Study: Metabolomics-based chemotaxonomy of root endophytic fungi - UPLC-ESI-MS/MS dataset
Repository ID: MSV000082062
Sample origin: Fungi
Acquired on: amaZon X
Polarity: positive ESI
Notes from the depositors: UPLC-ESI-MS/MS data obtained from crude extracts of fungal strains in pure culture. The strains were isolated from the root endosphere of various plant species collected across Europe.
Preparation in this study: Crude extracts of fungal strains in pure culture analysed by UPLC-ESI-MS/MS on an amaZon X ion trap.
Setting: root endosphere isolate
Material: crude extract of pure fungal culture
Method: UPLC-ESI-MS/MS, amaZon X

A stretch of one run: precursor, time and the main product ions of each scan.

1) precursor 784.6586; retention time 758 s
mz[504.208] = 58.6
mz[515.148] = 39.2
mz[571.223] = 39.3
mz[613.468] = 72.7
mz[625.450] = 45.0
mz[681.250] = 48.8
mz[697.448] = 52.3
mz[698.600] = 48.1
mz[765.348] = 100.0
mz[766.390] = 68.5

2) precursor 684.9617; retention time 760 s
mz[282.143] = 3.6
mz[543.303] = 3.5
mz[632.650] = 3.5
mz[647.273] = 4.3
mz[648.556] = 9.0
mz[649.553] = 5.3
mz[665.435] = 5.2
mz[666.600] = 100.0
mz[667.611] = 35.5
mz[668.533] = 10.1

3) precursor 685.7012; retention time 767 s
mz[486.982] = 7.7
mz[543.152] = 9.7
mz[648.481] = 5.1
mz[649.605] = 7.9
mz[665.676] = 3.7
mz[666.568] = 100.0
mz[667.591] = 44.2
mz[668.298] = 3.5
mz[668.638] = 11.9
mz[669.577] = 5.2

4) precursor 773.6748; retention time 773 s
mz[433.084] = 33.4
mz[681.345] = 100.0
mz[682.350] = 40.4
mz[683.399] = 28.9
mz[699.386] = 29.5
mz[699.586] = 16.2
mz[700.477] = 15.1
mz[754.491] = 39.6
mz[755.467] = 52.5
mz[756.441] = 26.5

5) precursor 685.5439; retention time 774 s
mz[357.114] = 4.1
mz[433.082] = 3.5
mz[639.112] = 4.0
mz[639.371] = 6.1
mz[648.506] = 10.5
mz[649.521] = 3.9
mz[666.620] = 100.0
mz[667.584] = 49.5
mz[668.655] = 24.5
mz[669.595] = 4.2

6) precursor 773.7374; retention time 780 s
mz[432.995] = 40.6
mz[654.256] = 28.8
mz[681.413] = 100.0
mz[682.348] = 51.7
mz[683.147] = 31.7
mz[685.756] = 36.0
mz[699.371] = 31.7
mz[706.650] = 31.0
mz[754.473] = 44.8
mz[755.448] = 29.9

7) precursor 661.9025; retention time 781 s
mz[208.897] = 19.7
mz[252.053] = 28.2
mz[489.241] = 26.8
mz[495.143] = 75.0
mz[549.149] = 28.7
mz[551.165] = 100.0
mz[563.022] = 31.3
mz[607.156] = 41.2
mz[615.481] = 27.1
mz[642.366] = 19.1

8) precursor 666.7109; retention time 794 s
mz[283.110] = 100.0
mz[309.101] = 74.0
mz[309.299] = 25.7
mz[321.080] = 23.3
mz[352.913] = 28.3
mz[385.079] = 21.5
mz[409.033] = 44.2
mz[552.419] = 23.6
mz[631.324] = 17.6
mz[632.343] = 26.6

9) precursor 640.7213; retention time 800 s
mz[283.112] = 100.0
mz[294.085] = 18.7
mz[311.099] = 16.9
mz[312.276] = 22.3
mz[315.053] = 25.6
mz[356.053] = 19.0
mz[532.335] = 18.9
mz[560.322] = 13.7
mz[596.189] = 34.4
mz[601.242] = 18.0

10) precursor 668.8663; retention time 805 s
mz[283.136] = 79.2
mz[284.150] = 14.5
mz[311.119] = 100.0
mz[312.126] = 20.3

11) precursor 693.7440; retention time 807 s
mz[309.120] = 80.3
mz[310.195] = 8.3
mz[311.139] = 100.0
mz[312.081] = 18.2
mz[386.139] = 7.3
mz[436.918] = 4.0
mz[465.119] = 3.7
mz[505.176] = 12.9
mz[506.270] = 4.8
mz[677.367] = 3.7

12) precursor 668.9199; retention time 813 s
mz[283.091] = 93.3
mz[284.233] = 9.4
mz[311.190] = 100.0
mz[312.119] = 15.6
mz[385.178] = 16.7
mz[425.303] = 11.2
mz[427.094] = 15.8
mz[456.960] = 11.9
mz[514.022] = 9.4
mz[653.559] = 9.4
